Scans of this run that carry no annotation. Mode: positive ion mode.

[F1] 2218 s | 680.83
m/z (Th):
451.043 486.878 529.141 587.334 619.011 626.888 644.736 661.276 663.231 664.230
int:
1 12 1 1 1 60 12 6 100 1

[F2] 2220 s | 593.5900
m/z (Th):
251.726 355.776 377.723 385.107 458.813 540.810 562.964 575.280 576.398 584.900
int:
16 22 15 15 100 13 22 41 33 77

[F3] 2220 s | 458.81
m/z (Th):
133.069 177.060 199.136 221.108 265.012 397.114 406.214 414.690 450.200 450.815
int:
7 13 8 18 8 8 7 7 100 17

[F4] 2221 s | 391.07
m/z (Th):
112.999 148.939 166.958 195.002 259.835 260.760 278.996 371.994 373.051
int:
7 100 27 2 2 11 36 19 2

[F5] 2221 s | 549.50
m/z (Th):
355.786 377.727 399.816 406.374 414.867 475.045 531.030 532.469 540.820 541.420
int:
12 7 9 11 36 14 9 13 100 16

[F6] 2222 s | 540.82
m/z (Th):
221.113 243.028 333.768 353.195 355.734 377.675 385.156 406.117 414.771 520.290
int:
35 14 13 13 18 14 21 100 85 16

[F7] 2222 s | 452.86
m/z (Th):
165.096 177.158 199.126 208.968 221.122 243.082 265.149 408.718 430.855 444.374
int:
65 43 47 34 100 64 33 34 41 26

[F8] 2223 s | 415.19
m/z (Th):
133.032 177.022 221.094 265.082 283.198 309.067 327.156 353.206 371.150 397.247
int:
100 69 40 23 9 25 43 7 44 13

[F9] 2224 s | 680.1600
m/z (Th):
486.986 565.185 619.071 626.982 644.451 648.223 661.249 662.446 663.282 672.428
int:
22 15 15 89 34 13 100 39 26 15

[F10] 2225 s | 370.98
m/z (Th):
133.002 176.980 190.956 194.916 217.181 295.003 311.018 329.139 351.881 353.061
int:
23 34 4 47 4 4 12 100 8 12

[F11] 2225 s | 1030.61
m/z (Th):
291.283 335.129 397.310 509.505 527.074 573.142 617.306 887.385 1013.339 1014.340
int:
7 5 4 11 4 3 4 4 100 31

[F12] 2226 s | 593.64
m/z (Th):
355.798 377.802 385.200 450.251 458.878 540.781 562.968 575.181 576.227 584.817
int:
28 23 13 24 100 15 15 41 25 92

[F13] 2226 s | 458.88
m/z (Th):
133.070 177.135 199.232 221.191 309.003 414.896 436.843 441.038 450.147 450.769
int:
10 11 11 28 16 13 9 13 100 36

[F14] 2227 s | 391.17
m/z (Th):
112.923 148.940 166.991 259.994 279.048 372.059 373.128
int:
7 100 28 3 41 12 2

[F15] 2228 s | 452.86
m/z (Th):
133.033 165.059 199.047 209.044 221.215 243.064 264.911 267.705 273.711 444.171
int:
36 73 36 46 73 49 32 100 40 41

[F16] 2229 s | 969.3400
m/z (Th):
291.167 309.009 529.275 643.326 687.382 843.330 863.420 881.381 925.372 949.986
int:
100 38 38 31 37 34 35 43 30 42

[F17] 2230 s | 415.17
m/z (Th):
133.027 175.061 177.007 221.010 265.172 283.050 309.127 327.197 371.133 397.174
int:
100 6 67 38 25 10 27 51 46 17

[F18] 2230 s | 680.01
m/z (Th):
487.056 491.171 567.340 618.292 627.011 644.944 660.020 661.289 662.414 663.425
int:
14 15 18 21 87 15 16 100 28 33

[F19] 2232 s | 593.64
m/z (Th):
355.678 377.804 385.134 399.734 450.480 458.880 541.007 575.212 576.136 584.831
int:
20 19 14 15 17 100 16 31 26 90

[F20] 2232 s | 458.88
m/z (Th):
132.924 177.137 199.087 221.023 228.735 229.787 243.149 309.001 406.194 450.283
int:
6 6 11 16 6 8 22 5 8 100

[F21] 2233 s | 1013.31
m/z (Th):
291.198 319.225 333.030 353.022 441.448 671.088 793.483 887.321 925.086 969.395
int:
38 21 21 36 39 21 22 21 36 100

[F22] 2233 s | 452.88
m/z (Th):
133.057 165.000 199.122 209.129 221.040 243.129 265.021 408.776 429.211 430.815
int:
34 87 46 55 100 63 38 47 38 41

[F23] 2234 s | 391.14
m/z (Th):
113.069 148.902 167.022 195.065 259.961 260.744 279.068 371.955 373.061
int:
6 100 28 1 2 10 36 14 2

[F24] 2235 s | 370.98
m/z (Th):
116.931 195.027 203.077 237.075 252.857 268.934 294.939 310.977 328.993 353.071
int:
2 26 2 3 2 5 7 20 100 16

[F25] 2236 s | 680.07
m/z (Th):
505.470 618.849 623.306 626.877 635.299 644.395 648.219 660.374 661.309 662.342
int:
13 22 16 25 21 25 13 17 100 38

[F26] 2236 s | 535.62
m/z (Th):
229.740 281.080 385.754 406.378 414.881 502.883 517.283 518.254 518.870 526.844
int:
4 11 6 6 23 8 22 7 20 100

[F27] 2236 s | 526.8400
m/z (Th):
177.084 199.185 221.113 243.267 313.225 319.675 406.196 406.805 414.654 504.706
int:
23 22 26 20 19 20 75 22 100 22

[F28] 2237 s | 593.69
m/z (Th):
221.085 355.908 377.862 399.918 450.278 458.865 540.968 575.193 576.396 584.794
int:
14 25 20 17 19 100 18 26 30 89

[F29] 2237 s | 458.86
m/z (Th):
199.254 221.037 243.037 265.169 273.825 406.145 414.959 428.293 450.209 450.911
int:
8 11 9 9 8 9 6 11 100 9

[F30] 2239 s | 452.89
m/z (Th):
165.057 177.027 199.116 209.033 221.132 243.070 265.086 289.793 408.738 429.139
int:
70 31 39 48 100 48 49 52 26 28

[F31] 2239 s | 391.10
m/z (Th):
113.024 148.912 167.001 260.257 260.904 279.039 371.985 373.153
int:
7 100 28 8 5 36 13 2

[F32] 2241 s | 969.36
m/z (Th):
291.192 335.219 353.129 485.207 557.003 775.247 881.553 925.401 950.059 951.463
int:
100 53 29 44 38 27 36 31 51 33

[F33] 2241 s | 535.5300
m/z (Th):
281.027 341.803 363.795 385.736 414.870 503.034 517.160 518.205 518.897 526.849
int:
12 6 5 7 26 6 26 11 15 100

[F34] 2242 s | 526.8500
m/z (Th):
176.985 199.161 221.139 243.156 265.060 319.670 363.752 406.148 414.819 503.232
int:
15 17 40 26 34 14 20 76 100 19

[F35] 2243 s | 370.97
m/z (Th):
132.985 177.056 195.018 265.009 268.977 283.218 311.000 327.057 329.047 353.139
int:
26 20 26 8 7 11 16 8 100 16

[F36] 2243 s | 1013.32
m/z (Th):
291.325 397.172 441.260 475.384 529.084 645.243 661.274 887.430 969.298 994.582
int:
59 33 24 28 25 26 29 23 100 25

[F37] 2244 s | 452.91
m/z (Th):
165.050 177.086 209.100 221.029 243.139 245.722 268.107 289.802 408.866 430.457
int:
100 49 65 54 83 87 46 65 40 48

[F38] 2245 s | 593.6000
m/z (Th):
355.821 385.126 399.875 450.292 458.826 540.991 563.000 575.123 576.235 584.834
int:
25 10 15 25 100 15 17 16 14 87

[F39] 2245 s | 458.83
m/z (Th):
177.122 221.078 243.064 251.932 265.140 273.700 397.321 406.386 436.984 450.270
int:
6 12 16 6 11 8 6 11 7 100

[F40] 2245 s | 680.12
m/z (Th):
486.962 618.847 623.086 627.014 644.650 660.714 661.406 662.368 663.221 667.645
int:
23 30 23 100 21 38 82 40 38 18

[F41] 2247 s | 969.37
m/z (Th):
291.353 305.313 353.096 397.276 485.360 529.315 689.160 837.295 925.310 960.330
int:
100 35 45 92 36 55 40 37 88 48

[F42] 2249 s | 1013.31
m/z (Th):
291.289 378.881 485.143 513.258 529.193 643.129 793.423 796.432 969.369 995.166
int:
66 40 47 47 43 47 54 55 100 42

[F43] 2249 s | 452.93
m/z (Th):
132.983 165.028 177.044 199.185 209.102 221.086 243.093 265.278 408.859 430.515
int:
49 95 40 100 58 79 62 36 49 37

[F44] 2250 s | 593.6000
m/z (Th):
333.699 355.876 377.805 385.106 450.373 458.853 540.962 575.258 576.398 584.805
int:
12 29 21 12 23 100 19 16 22 93

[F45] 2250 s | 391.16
m/z (Th):
113.036 149.030 166.914 195.032 279.081 371.945 373.270
int:
7 100 26 1 38 12 1

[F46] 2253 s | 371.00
m/z (Th):
133.116 177.055 194.976 264.965 283.256 286.869 310.938 327.281 328.912 353.169
int:
57 38 17 12 25 7 10 34 100 19

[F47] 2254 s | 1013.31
m/z (Th):
291.178 319.225 353.272 529.173 617.020 645.371 661.222 705.039 925.321 969.410
int:
30 32 27 33 48 38 40 46 38 100

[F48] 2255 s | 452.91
m/z (Th):
165.074 177.015 209.045 221.264 243.169 265.028 273.713 287.119 408.712 428.975
int:
66 46 48 100 60 25 27 30 37 32

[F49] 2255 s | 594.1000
m/z (Th):
221.133 377.860 399.780 421.721 450.245 458.761 459.450 540.957 576.101 584.927
int:
5 10 9 6 4 23 19 5 7 100

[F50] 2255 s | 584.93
m/z (Th):
177.067 199.081 221.108 355.818 377.726 385.168 450.091 458.724 540.710 562.926
int:
11 15 28 27 11 23 54 100 13 25

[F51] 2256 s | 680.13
m/z (Th):
487.073 519.399 617.112 623.351 626.975 637.522 644.520 661.250 662.581 663.355
int:
14 9 8 8 38 11 8 100 51 10

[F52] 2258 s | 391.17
m/z (Th):
113.050 148.960 166.901 194.974 259.852 260.727 278.975 371.965 373.107
int:
7 100 25 2 3 11 42 9 2

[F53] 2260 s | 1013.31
m/z (Th):
291.272 397.234 529.238 557.360 573.345 819.035 905.211 969.468 991.687 995.637
int:
87 53 100 43 46 41 44 84 65 49

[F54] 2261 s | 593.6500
m/z (Th):
265.090 333.829 355.803 385.063 450.128 458.869 540.988 562.919 576.465 584.852
int:
11 11 22 13 14 100 17 13 17 96

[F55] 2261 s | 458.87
m/z (Th):
132.965 199.146 221.096 243.279 265.035 295.747 309.047 406.272 436.776 450.229
int:
5 8 14 8 7 5 5 6 5 100

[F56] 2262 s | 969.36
m/z (Th):
291.217 335.192 469.333 557.112 643.262 704.980 843.313 863.173 881.201 925.332
int:
73 100 65 52 57 70 44 44 57 78

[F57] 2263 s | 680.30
m/z (Th):
485.236 618.598 619.228 623.345 627.014 635.154 653.378 661.320 662.403 663.547
int:
21 25 36 21 100 29 21 98 46 51

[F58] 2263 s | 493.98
m/z (Th):
220.983 291.148 383.226 430.847 439.215 454.971 456.913 475.002 475.971 484.547
int:
3 4 15 69 100 28 4 7 4 11

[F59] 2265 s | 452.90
m/z (Th):
133.060 165.034 199.097 209.131 221.192 243.110 289.747 408.903 430.670 444.167
int:
47 96 55 61 100 72 90 38 45 35

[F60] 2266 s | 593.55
m/z (Th):
221.085 341.306 355.780 385.120 450.345 458.819 541.005 563.043 576.156 584.801
int:
14 11 28 12 25 100 12 17 15 85

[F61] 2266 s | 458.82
m/z (Th):
177.094 199.169 221.058 243.220 264.896 287.095 309.145 330.947 397.134 450.215
int:
9 11 18 14 26 7 7 4 9 100

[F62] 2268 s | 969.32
m/z (Th):
291.267 299.207 335.185 343.301 397.150 441.254 617.129 645.408 661.464 925.112
int:
100 58 52 36 94 58 47 32 41 45

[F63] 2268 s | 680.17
m/z (Th):
451.091 567.121 617.164 619.039 623.353 627.084 648.344 661.336 662.500 663.354
int:
10 12 15 18 11 27 12 100 63 23

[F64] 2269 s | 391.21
m/z (Th):
112.980 148.913 167.006 259.914 260.730 279.055 372.019 373.178
int:
8 100 24 4 11 42 12 1

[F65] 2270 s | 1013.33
m/z (Th):
291.010 441.326 513.021 573.338 599.103 705.169 731.242 925.440 969.479 994.876
int:
43 45 39 74 49 40 44 100 39 49

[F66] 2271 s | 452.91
m/z (Th):
165.055 177.095 199.057 209.084 221.071 243.031 265.132 408.741 430.756 444.120
int:
95 47 57 70 100 68 56 66 70 43

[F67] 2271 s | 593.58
m/z (Th):
355.661 377.860 385.053 399.900 458.720 459.336 540.988 562.930 576.406 584.893
int:
20 22 17 18 90 23 20 24 26 100

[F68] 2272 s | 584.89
m/z (Th):
199.139 221.142 341.136 355.836 385.248 450.093 458.740 540.773 562.962 564.306
int:
43 65 26 41 42 55 100 18 34 21

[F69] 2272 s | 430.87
m/z (Th):
132.988 164.991 199.108 209.046 221.143 243.069 265.029 289.687 408.879 422.174
int:
54 98 51 66 95 57 49 100 50 67

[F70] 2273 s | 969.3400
m/z (Th):
291.154 335.158 397.144 441.026 485.311 513.107 573.192 661.327 925.293 950.721
int:
100 56 71 83 39 54 56 51 94 42

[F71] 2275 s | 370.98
m/z (Th):
132.973 177.170 195.050 221.063 283.158 309.131 311.056 327.197 328.963 353.074
int:
100 61 37 28 17 9 17 30 56 34

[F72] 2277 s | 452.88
m/z (Th):
132.989 165.012 177.040 209.081 221.105 243.088 264.956 333.783 408.695 430.748
int:
56 87 47 43 100 54 45 39 61 73

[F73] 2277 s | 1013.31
m/z (Th):
291.226 317.276 335.206 353.018 362.901 529.360 792.996 823.322 887.585 925.390
int:
100 42 45 37 37 41 53 32 86 41

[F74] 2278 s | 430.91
m/z (Th):
133.089 165.042 177.048 199.050 209.082 221.081 243.110 386.667 408.899 422.134
int:
37 100 41 36 64 96 64 35 43 56

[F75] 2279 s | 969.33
m/z (Th):
291.221 307.278 317.097 439.051 485.186 573.292 617.241 837.524 925.109 950.908
int:
100 35 27 26 39 25 35 31 77 24

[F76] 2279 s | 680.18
m/z (Th):
486.770 516.497 619.116 623.129 626.964 636.449 637.183 661.224 662.401 663.196
int:
23 20 24 20 100 16 17 81 51 32

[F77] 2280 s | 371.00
m/z (Th):
133.042 177.087 265.033 283.256 286.856 314.350 327.212 328.385 329.119 354.195
int:
100 71 22 21 15 29 54 26 33 31

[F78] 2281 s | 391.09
m/z (Th):
112.939 148.932 167.010 194.994 279.066 372.076 373.203
int:
7 100 24 1 37 19 3

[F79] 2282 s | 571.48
m/z (Th):
273.726 341.177 355.791 377.730 421.759 428.412 436.859 540.890 554.401 562.826
int:
14 11 19 21 11 25 87 11 25 100

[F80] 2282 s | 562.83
m/z (Th):
199.180 221.121 242.911 265.111 308.990 341.198 397.263 428.315 436.673 518.738
int:
17 22 21 15 12 16 13 67 100 21

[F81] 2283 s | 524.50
m/z (Th):
221.165 291.247 308.950 452.683 453.326 493.974 497.097 507.298 515.719 516.348
int:
2 3 2 80 51 2 5 7 100 15

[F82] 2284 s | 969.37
m/z (Th):
291.251 309.156 353.235 513.439 599.154 793.255 837.188 881.443 925.425 951.239
int:
100 50 34 30 45 35 38 42 52 31

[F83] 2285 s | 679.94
m/z (Th):
486.844 619.213 622.644 626.951 635.108 644.356 661.182 662.221 663.198 670.624
int:
13 23 14 94 12 14 100 21 31 12

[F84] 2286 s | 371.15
m/z (Th):
116.930 133.060 177.082 194.986 236.983 268.982 295.055 310.939 328.946 353.074
int:
2 3 2 24 3 4 8 17 100 12

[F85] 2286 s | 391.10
m/z (Th):
113.077 148.966 166.922 195.006 279.045 372.015 373.227
int:
6 100 27 1 42 13 1

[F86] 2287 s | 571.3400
m/z (Th):
221.116 355.684 377.786 385.242 428.151 428.804 436.953 540.884 554.227 562.854
int:
13 15 28 11 23 11 100 16 16 66

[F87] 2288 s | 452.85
m/z (Th):
165.058 199.069 209.110 221.075 243.170 265.154 271.230 409.040 429.196 430.863
int:
100 68 88 95 71 62 42 72 48 51

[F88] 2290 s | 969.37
m/z (Th):
291.168 335.245 361.218 397.109 441.304 529.265 539.348 573.313 843.322 925.466
int:
55 64 28 55 66 39 31 57 35 100

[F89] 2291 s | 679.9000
m/z (Th):
566.526 618.559 623.010 624.614 627.004 660.406 661.280 662.314 663.303 669.758
int:
17 17 19 14 54 38 100 45 17 16

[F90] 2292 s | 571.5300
m/z (Th):
221.151 333.773 355.827 377.834 428.170 436.869 518.977 540.965 554.476 562.851
int:
12 10 18 21 14 82 15 12 17 100

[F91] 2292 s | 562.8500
m/z (Th):
177.059 221.175 341.095 355.697 384.940 428.203 436.782 518.861 540.844 547.349
int:
24 20 26 12 23 100 82 11 23 15

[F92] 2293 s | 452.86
m/z (Th):
165.066 177.155 208.988 221.040 243.239 311.717 353.317 408.746 430.702 444.174
int:
92 58 62 91 100 83 64 90 79 68

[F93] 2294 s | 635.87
m/z (Th):
440.530 441.848 443.037 515.723 574.805 591.206 592.605 616.841 617.911 619.166
int:
7 38 6 4 5 6 8 27 100 19

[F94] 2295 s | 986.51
m/z (Th):
291.167 397.229 441.226 485.190 529.283 617.342 925.324 968.829 969.439 970.354
int:
10 3 6 4 4 4 6 27 100 16

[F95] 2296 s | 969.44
m/z (Th):
291.224 377.306 387.214 441.099 599.205 617.237 705.204 793.233 881.321 925.254
int:
60 45 39 34 57 75 33 58 49 100

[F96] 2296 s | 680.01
m/z (Th):
486.941 574.445 586.182 625.008 626.916 647.749 648.653 660.469 661.359 662.439
int:
16 16 20 15 77 18 15 36 100 38

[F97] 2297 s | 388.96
m/z (Th):
194.918 284.947 317.138 329.088 332.350 348.171 360.929 370.262 371.214 372.242
int:
6 4 3 4 2 2 4 12 100 10

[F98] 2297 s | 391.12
m/z (Th):
112.945 148.910 167.005 195.039 279.022 371.987 373.126
int:
6 100 25 1 38 16 1

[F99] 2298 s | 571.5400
m/z (Th):
221.122 355.861 385.178 421.679 428.343 436.870 518.794 541.006 554.471 562.808
int:
11 20 9 10 27 100 10 10 24 100

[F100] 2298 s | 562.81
m/z (Th):
177.183 199.130 221.040 265.030 308.912 355.737 377.666 385.355 428.261 436.857
int:
20 31 26 29 10 34 16 21 100 99

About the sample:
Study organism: Uncultured marine microbial community
Mass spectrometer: LTQ
Study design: Intact polar lipids were extracted from marine particulate organic matter collected in the water column of a Pacific Ocean trench region. Runs are labelled by sampling depth and ionization mode.
Material: marine particulate organic matter
Setting: water column depth 140 m
Extract: intact polar lipids
Method: positive ionization, LTQ
Title: Intact Polar Lipids from Marine Particulate Org Surface
